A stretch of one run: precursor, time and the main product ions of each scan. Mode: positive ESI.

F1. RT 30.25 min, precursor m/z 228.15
Dominant at m/z 55.0532 57.0692 77.0370 79.0511 81.0684 91.0522 93.0673 93.0700 105.0691 115.9591 115.9636 119.0835 133.0990 143.0833.

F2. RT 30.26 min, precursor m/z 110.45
Dominant at m/z 57.9337 59.9296.
Intermediate at m/z 58.0641 62.9289 71.9284.
Minor at m/z 55.9328 55.9349 59.0708 64.9257 72.9357 98.9598.

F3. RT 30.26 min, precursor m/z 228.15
Dominant at m/z 55.0532 55.0553 57.0671 57.0693 77.0370 79.0524 81.0698 91.0522 93.0673 105.0663 115.9607 115.9637 119.0821 143.0818.

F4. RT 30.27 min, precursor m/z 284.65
Dominant at m/z 55.0543 57.0693 67.0514 69.0677 69.0701 93.0660 95.0826 115.9592 119.0821 133.0619 202.8654 225.1620 282.2213 282.2260.

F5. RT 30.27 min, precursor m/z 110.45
Dominant at m/z 57.9337 59.9296.
Intermediate at m/z 58.0641 59.0719 62.9277 72.9357.
Minor at m/z 55.9338 64.9257 71.9272 83.9363 98.9598.

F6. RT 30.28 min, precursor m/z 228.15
Dominant at m/z 55.0532 57.0693 77.0358 91.0536 93.0660 93.0687 95.0826 105.0678 107.0470 115.9622 119.0836 131.0838 133.0991 145.0972.

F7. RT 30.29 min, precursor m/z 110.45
Dominant at m/z 57.9348 59.9296.
Intermediate at m/z 58.0642 59.0719 62.9278 71.9285 72.9369 98.9599.
Minor at m/z 55.9328 55.9349 64.9257 83.9363.

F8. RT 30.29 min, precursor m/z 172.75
Dominant at m/z 55.0522 57.0682 62.9278 64.9257 91.0523 98.9599 105.0678 107.0485 107.0834 126.9650 126.9682 128.9612 135.0401 135.0433.

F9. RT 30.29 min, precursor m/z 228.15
Dominant at m/z 55.0532 57.0682 67.0526 77.0371 79.0512 79.0537 81.0673 91.0523 93.0674 95.0840 105.0664 105.0692 107.0863 119.0837.

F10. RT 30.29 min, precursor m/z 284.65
Dominant at m/z 57.0682 69.0701 81.0673 105.0692 115.9638 121.0960 121.0991 135.1151 202.8655 215.8874 215.8915 282.2167 282.2214 282.2780.

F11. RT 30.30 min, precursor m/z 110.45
Dominant at m/z 57.9348 59.9296.
Intermediate at m/z 58.0642 62.9278 71.9285 72.9357 98.9599.
Minor at m/z 55.9328 59.0719.

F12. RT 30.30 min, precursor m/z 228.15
Dominant at m/z 55.0532 57.0682 77.0383 79.0524 91.0523 91.0550 93.0674 105.0692 115.9638 119.0822 119.0852 145.0990 178.0744 178.0762.

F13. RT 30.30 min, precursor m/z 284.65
Dominant at m/z 55.0532 57.0693 60.0808 69.0678 69.0701 81.0685 83.0844 95.0840 107.0805 147.1167 202.8695 215.8874 230.8603 282.2214.

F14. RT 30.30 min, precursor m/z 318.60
Dominant at m/z 312.3630.
Intermediate at m/z 60.0797 313.3637 313.3712.

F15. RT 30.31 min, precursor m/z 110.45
Dominant at m/z 57.9336 59.9295.
Intermediate at m/z 58.0641 62.9277 72.9368 98.9611.
Minor at m/z 55.9327 59.0708 59.0729 61.9271 64.9267 71.9272 83.9375.

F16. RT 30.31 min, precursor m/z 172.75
Dominant at m/z 55.0532 62.9288 64.9267 91.0521 98.9597 105.0691 126.9664 135.0399 135.0448.
Intermediate at m/z 57.0681 57.9336 58.9414 107.0484 107.0513.

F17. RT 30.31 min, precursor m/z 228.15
Dominant at m/z 55.0532 57.0681 67.0548 77.0370 77.0394 79.0536 91.0508 91.0548 93.0686 105.0676 115.9621 119.0835 178.0741 178.0797.

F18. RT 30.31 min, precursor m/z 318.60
Dominant at m/z 312.3625.
Intermediate at m/z 313.3608 313.3658.
Minor at m/z 60.0796 313.3508.

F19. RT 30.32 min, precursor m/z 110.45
Dominant at m/z 57.9336.
Intermediate at m/z 58.0641 59.9295 62.9277 71.9284 72.9356.
Minor at m/z 55.9337 59.0718 64.9245 98.9597.

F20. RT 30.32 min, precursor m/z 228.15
Dominant at m/z 55.0542 57.0681 77.0382 79.0536 81.0671 81.0697 91.0521 93.0699 105.0676 107.0847 115.9621 119.0835 145.1022 178.0760.

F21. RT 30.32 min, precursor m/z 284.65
Dominant at m/z 55.0542 57.0681 57.0703 69.0677 81.0671 83.0830 93.0686 95.0825 95.0866 107.0818 202.8612 202.8692 282.2210 282.2752.

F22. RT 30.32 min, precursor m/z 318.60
Dominant at m/z 312.3625.
Intermediate at m/z 313.3633 313.3682.
Minor at m/z 57.0681 60.0807.

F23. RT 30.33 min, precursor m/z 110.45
Dominant at m/z 57.9337 59.9295.
Intermediate at m/z 58.0641 62.9277 98.9598.
Minor at m/z 55.9338 59.0719 64.9256 71.9272 72.9356.

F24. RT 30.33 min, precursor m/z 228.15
Dominant at m/z 55.0532 57.0692 67.0525 77.0370 81.0672 91.0508 91.0535 93.0686 105.0677 119.0836 133.0990 147.1182 178.0761 178.0798.

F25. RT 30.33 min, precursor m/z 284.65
Dominant at m/z 55.0511 55.0542 57.0671 69.0677 69.0700 81.0672 81.0697 109.1004 119.0836 134.0921 143.0817 202.8613 202.8673 282.2211.

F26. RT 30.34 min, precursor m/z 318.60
Dominant at m/z 312.3627.
Intermediate at m/z 60.0796 313.3609 313.3659.
Minor at m/z 57.0692.

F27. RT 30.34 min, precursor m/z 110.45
Dominant at m/z 57.9337 59.9295.
Intermediate at m/z 58.0641 62.9288 71.9272 72.9356 98.9598.
Minor at m/z 55.9338 59.0719 64.9256 71.9296 83.9349.

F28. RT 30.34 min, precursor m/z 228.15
Dominant at m/z 55.0532 57.0682 67.0536 77.0370 79.0536 81.0685 91.0535 93.0713 95.0853 105.0677 115.9622 119.0820 178.0723 178.0761.

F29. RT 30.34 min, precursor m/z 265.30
Dominant at m/z 55.0522 57.0682 81.0685 105.0677 107.0847 115.9606 119.0851 121.1005 133.1039 135.1134 147.1148 203.1754 256.2917 256.2962.

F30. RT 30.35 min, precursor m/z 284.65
Dominant at m/z 55.0532 57.0682 69.0665 81.0685 91.0549 107.0804 109.0989 121.0990 133.0990 135.1134 201.0398 202.8693 215.8830 215.8913.

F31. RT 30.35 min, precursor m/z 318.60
Dominant at m/z 312.3602.
Intermediate at m/z 60.0785 60.0807 313.3634.

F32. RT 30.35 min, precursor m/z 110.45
Dominant at m/z 57.9337.
Intermediate at m/z 58.0642 59.9296 62.9278 72.9357.
Minor at m/z 55.9338 59.0720 71.9285 98.9599 98.9627.

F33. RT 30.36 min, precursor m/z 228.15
Dominant at m/z 55.0543 57.0704 77.0371 79.0537 81.0698 91.0523 93.0661 93.0688 95.0827 105.0664 105.0693 119.0837 145.0991 178.0782.

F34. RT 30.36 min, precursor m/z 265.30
Dominant at m/z 57.0682 57.0704 105.0693 107.0834 115.9623 119.0837 121.1007 133.1008 144.1721 147.1150 202.8696 203.1777 256.2943 256.3033.

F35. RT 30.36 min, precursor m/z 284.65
Dominant at m/z 57.0693 67.0537 69.0701 79.0525 105.0693 107.0849 115.9608 121.0991 133.1025 145.0974 202.8676 215.8854 282.2215 282.2262.

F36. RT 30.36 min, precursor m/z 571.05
Dominant at m/z 149.0164 149.0198 149.0232 193.0455 193.0494 441.7958 535.2201 535.2363.
Intermediate at m/z 149.0284 441.7869 523.3121 533.1111 536.2274 563.3232.

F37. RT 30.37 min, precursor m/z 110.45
Dominant at m/z 57.9337 59.9296.
Intermediate at m/z 58.0642 62.9278 98.9599.
Minor at m/z 55.9328 59.0720 64.9257 71.9285 72.9357 83.9363.

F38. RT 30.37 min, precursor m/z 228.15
Dominant at m/z 55.0533 57.0693 77.0359 77.0383 79.0537 91.0510 91.0537 93.0674 93.0701 105.0678 119.0837 131.0824 133.0992 159.1149.

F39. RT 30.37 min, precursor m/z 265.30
Dominant at m/z 57.0682 115.9608 115.9638 119.0837 133.0992 144.1738 147.1133 147.1167 161.1294 161.1348 203.1757 203.1797 256.2966 256.3011.

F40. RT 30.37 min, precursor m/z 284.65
Dominant at m/z 69.0690 81.0686 107.0820 107.0863 115.9593 115.9638 119.0791 121.0976 121.1007 134.0923 134.0956 202.8656 202.8696 282.2191.

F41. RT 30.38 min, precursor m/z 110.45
Dominant at m/z 57.9337 59.9296.
Intermediate at m/z 58.0641 59.0719 62.9277 72.9356.
Minor at m/z 55.9338 71.9284 83.9362 98.9612.

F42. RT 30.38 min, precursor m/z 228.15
Dominant at m/z 55.0522 57.0682 67.0514 77.0370 81.0685 91.0522 93.0687 105.0663 107.0848 119.0836 133.0991 133.1023 145.1006 147.1149.

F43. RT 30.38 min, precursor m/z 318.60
Dominant at m/z 312.3628.
Intermediate at m/z 60.0807 313.3635 313.3685.
Minor at m/z 313.3759.

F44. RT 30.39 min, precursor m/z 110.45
Dominant at m/z 57.9337 59.9296.
Intermediate at m/z 58.0641 62.9288 72.9368 98.9598.
Minor at m/z 55.9327 55.9348 59.0730 64.9257 71.9296 77.0370.

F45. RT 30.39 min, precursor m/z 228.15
Dominant at m/z 55.0543 57.0692 67.0514 77.0383 79.0524 81.0672 91.0536 93.0700 105.0692 107.0848 119.0836 119.0867 133.0975 133.1007.

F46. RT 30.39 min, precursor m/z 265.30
Dominant at m/z 57.0692 95.0853 105.0706 107.0833 115.9607 115.9652 119.0851 121.1021 133.1007 203.1794 241.1558 256.2940 256.2985 256.3030.

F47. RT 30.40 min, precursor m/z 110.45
Dominant at m/z 57.9336 59.9295.
Intermediate at m/z 58.0641 62.9288.
Minor at m/z 55.9337 59.0718 64.9256 71.9284 72.9356 98.9612.

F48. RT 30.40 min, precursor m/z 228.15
Dominant at m/z 55.0532 57.0692 67.0525 77.0370 79.0523 91.0535 93.0686 95.0839 105.0662 105.0691 119.0835 119.0866 133.0990 145.0971.

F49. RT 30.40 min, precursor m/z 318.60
Dominant at m/z 312.3601.
Intermediate at m/z 60.0796 313.3534 313.3633 313.3708.

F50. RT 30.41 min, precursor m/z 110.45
Dominant at m/z 57.9347 59.9295.
Intermediate at m/z 58.0641 62.9277 98.9598.
Minor at m/z 55.9337 59.0729 64.9256 71.9284 72.9356.

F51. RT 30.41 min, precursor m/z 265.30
Dominant at m/z 57.0692 105.0691 107.0832 115.9621 119.0820 119.0866 133.0974 147.1148 202.8633 203.1753 203.1813 241.1579 256.2939 256.3006.

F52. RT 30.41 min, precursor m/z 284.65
Dominant at m/z 57.0703 93.0686 105.0676 115.9606 119.0866 126.9664 134.0937 201.0437 202.8652 215.8871 250.9593 279.0930 282.2186 282.2234.

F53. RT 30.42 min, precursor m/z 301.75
Dominant at m/z 55.0542 80.0202 80.0227 105.0676 107.0832 109.1004 119.0835 133.1006 157.1004 195.1104 218.8698 295.2017 295.2065 299.1975.

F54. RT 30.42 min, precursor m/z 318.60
Dominant at m/z 312.3601.
Intermediate at m/z 313.3583 313.3633.
Minor at m/z 60.0796.

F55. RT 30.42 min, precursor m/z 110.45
Dominant at m/z 57.9337 59.9295.
Intermediate at m/z 58.0641 62.9277 71.9284.
Minor at m/z 55.9327 59.0719 64.9257 72.9356 77.0382 83.9362 91.0535 98.9612.

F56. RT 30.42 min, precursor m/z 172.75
Dominant at m/z 55.0532 57.0692 62.9277 64.9257 91.0522 105.0648 105.0677 119.0836 126.9649 126.9680 135.0416 135.0448.
Intermediate at m/z 98.9584 98.9612.

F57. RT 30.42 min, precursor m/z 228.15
Dominant at m/z 55.0532 57.0692 77.0358 79.0524 91.0522 93.0659 93.0686 95.0825 105.0677 105.0706 119.0836 133.0974 145.0989 159.1182.

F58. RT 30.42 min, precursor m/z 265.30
Dominant at m/z 57.0671 71.0855 95.0839 115.9637 119.0836 121.1005 133.0974 147.1131 187.1475 203.1754 203.1794 241.1580 256.2962 256.3052.

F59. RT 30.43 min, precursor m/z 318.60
Dominant at m/z 312.3602.
Intermediate at m/z 60.0785 313.3634 313.3759.
Minor at m/z 57.0671.

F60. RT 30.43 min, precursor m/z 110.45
Dominant at m/z 57.9337 59.9295.
Intermediate at m/z 58.0641 62.9277 91.0522 98.9598.
Minor at m/z 59.0719 64.9257 71.9284 72.9368 77.0382 91.0549.

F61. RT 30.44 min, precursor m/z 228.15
Dominant at m/z 55.0532 57.0682 67.0525 77.0370 79.0524 79.0549 91.0535 93.0686 95.0839 105.0677 107.0847 119.0836 145.0989 159.1147.

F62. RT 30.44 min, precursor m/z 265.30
Dominant at m/z 105.0691 107.0847 115.9606 115.9652 119.0836 121.0990 133.0990 135.1150 147.1114 147.1165 203.1794 241.1580 256.2940 256.2985.

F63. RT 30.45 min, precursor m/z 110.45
Dominant at m/z 57.9336 59.9295.
Intermediate at m/z 58.0640 62.9277 91.0535 98.9611.
Minor at m/z 55.9337 59.0718 71.9283 72.9356 77.0369.

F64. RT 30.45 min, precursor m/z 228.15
Dominant at m/z 55.0532 57.0692 77.0369 79.0523 91.0508 91.0535 93.0699 105.0676 115.9636 119.0850 131.0821 133.1006 159.1145 173.1293.

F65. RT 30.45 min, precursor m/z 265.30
Dominant at m/z 55.0532 105.0662 107.0832 115.9605 119.0835 121.0989 133.0957 133.0989 147.1147 159.1145 203.1792 256.2915 256.2960 256.3050.

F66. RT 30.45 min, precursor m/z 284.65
Dominant at m/z 57.0681 69.0711 81.0659 81.0697 95.0825 105.0662 115.9621 119.0819 157.1004 202.8612 202.8652 202.8692 215.8891 282.2232.

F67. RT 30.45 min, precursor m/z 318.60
Dominant at m/z 312.3625.
Intermediate at m/z 60.0785 313.3607 313.3657 313.3756.
Minor at m/z 313.3806.

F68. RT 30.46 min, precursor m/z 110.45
Dominant at m/z 57.9336.
Intermediate at m/z 58.0640 59.9295 62.9277 91.0535.
Minor at m/z 55.9337 59.0718 71.9283 72.9356 98.9597.

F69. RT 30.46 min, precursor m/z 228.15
Dominant at m/z 55.0521 55.0542 57.0681 77.0369 79.0523 81.0697 91.0535 93.0672 105.0676 115.9636 119.0819 119.0850 133.0973 145.1004.

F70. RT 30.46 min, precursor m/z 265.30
Dominant at m/z 57.0681 105.0676 115.9605 115.9651 119.0850 121.1020 133.0989 133.1022 147.1147 203.1752 203.1812 241.1534 241.1578 256.2960.

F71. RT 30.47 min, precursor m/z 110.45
Dominant at m/z 57.9336 59.9295.
Intermediate at m/z 58.0641 62.9288 91.0521 98.9597.
Minor at m/z 59.0718 64.9267 71.9272 71.9295 72.9368.

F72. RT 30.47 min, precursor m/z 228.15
Dominant at m/z 55.0521 55.0542 57.0681 77.0370 79.0523 91.0521 91.0548 93.0672 105.0691 115.9606 119.0820 133.1006 145.1005 173.1312.

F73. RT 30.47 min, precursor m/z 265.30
Dominant at m/z 57.0681 57.0703 105.0691 115.9621 119.0835 133.0974 133.1006 147.1164 159.1164 173.1312 203.1753 241.1556 256.2961 256.3006.

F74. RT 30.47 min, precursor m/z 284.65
Dominant at m/z 55.0542 57.0671 81.0697 91.0535 93.0672 107.0861 115.9591 119.0835 201.0517 202.8672 202.8712 215.8850 266.9958 282.2186.

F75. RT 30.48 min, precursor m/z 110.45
Dominant at m/z 57.9347 59.9295.
Intermediate at m/z 58.0641 62.9277 91.0535 98.9597.
Minor at m/z 55.9337 59.0718 64.9256 71.9272 72.9356 77.0382 83.9374.

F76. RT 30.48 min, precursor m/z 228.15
Dominant at m/z 55.0521 57.0681 67.0525 77.0382 79.0523 91.0535 93.0686 105.0691 115.9621 119.0835 133.0990 133.1022 145.0988 173.1312.

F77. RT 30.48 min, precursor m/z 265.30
Dominant at m/z 57.0671 57.0703 105.0676 115.9621 119.0835 121.0974 133.0990 133.1022 147.1147 161.1309 173.1312 202.8692 203.1793 256.2983.

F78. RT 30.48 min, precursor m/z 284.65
Dominant at m/z 55.0542 67.0525 81.0684 95.0825 107.0832 107.0861 115.9606 119.0835 121.1020 157.1004 202.8652 247.1441 266.9958 282.2162.

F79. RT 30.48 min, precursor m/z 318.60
Dominant at m/z 312.3625.
Intermediate at m/z 60.0785 313.3657 313.3707.
Minor at m/z 313.3533.

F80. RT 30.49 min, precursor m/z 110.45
Dominant at m/z 57.9336 59.9295.
Intermediate at m/z 58.0641 62.9277.
Minor at m/z 55.9337 59.0718 64.9256 71.9271 72.9368 91.0535 98.9597.

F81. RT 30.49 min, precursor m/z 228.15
Dominant at m/z 55.0532 57.0681 77.0369 77.0394 91.0521 93.0686 105.0676 115.9621 119.0835 131.0837 133.0989 143.0833 145.1004 173.1293.

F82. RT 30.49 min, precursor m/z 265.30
Dominant at m/z 57.0681 57.0702 105.0676 115.9621 119.0835 121.0989 121.1020 133.1006 143.0816 159.1146 161.1309 203.1772 241.1534 256.2983.

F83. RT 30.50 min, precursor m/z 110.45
Dominant at m/z 57.9347 59.9295.
Intermediate at m/z 58.0641 62.9277 98.9597.
Minor at m/z 59.0718 64.9256 71.9283 72.9368 91.0535.

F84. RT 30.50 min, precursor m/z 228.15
Dominant at m/z 55.0532 57.0681 77.0369 79.0511 91.0535 93.0686 105.0662 119.0835 131.0853 133.0989 137.9627 145.0971 145.1004 173.1293.

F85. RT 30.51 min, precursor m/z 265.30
Dominant at m/z 57.0671 57.0702 105.0662 105.0705 115.9621 119.0866 133.0989 147.1147 147.1198 159.1146 241.1556 256.2983 257.1868 259.1674.

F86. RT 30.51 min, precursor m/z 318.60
Dominant at m/z 312.3600 312.3650.
Intermediate at m/z 60.0807 312.3724 313.3632.
Minor at m/z 57.0692.

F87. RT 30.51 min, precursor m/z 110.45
Dominant at m/z 57.9336 59.9295.
Intermediate at m/z 58.0641 59.0719 62.9288 98.9598.
Minor at m/z 55.9338 64.9256 71.9284 72.9368 83.9362 91.0522.

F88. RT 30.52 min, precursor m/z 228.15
Dominant at m/z 55.0532 55.0553 57.0682 77.0358 79.0523 91.0535 93.0686 105.0691 115.9636 119.0835 131.0805 133.0990 145.1005 159.1146.

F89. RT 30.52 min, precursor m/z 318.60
Dominant at m/z 312.3601.
Intermediate at m/z 313.3658 313.3708.
Minor at m/z 57.0682 60.0796.

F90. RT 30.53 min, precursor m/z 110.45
Dominant at m/z 57.9336.
Intermediate at m/z 58.0641 59.9295 62.9277.
Minor at m/z 59.0719 71.9284 72.9368 91.0535 98.9598.

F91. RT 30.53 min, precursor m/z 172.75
Dominant at m/z 55.0532 57.0682 57.9336 62.9277 64.9268 91.0522 91.0562 98.9598 105.0677 107.0469 119.0820 119.0851 126.9664 135.0415.

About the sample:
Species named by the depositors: Water
Study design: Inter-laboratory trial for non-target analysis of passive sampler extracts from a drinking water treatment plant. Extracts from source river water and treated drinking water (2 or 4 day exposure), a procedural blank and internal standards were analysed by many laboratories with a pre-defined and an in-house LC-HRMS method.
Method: in-house method, reversed-phase LC-HRMS
Material: drinking water passive sampler extract
Keywords: Network
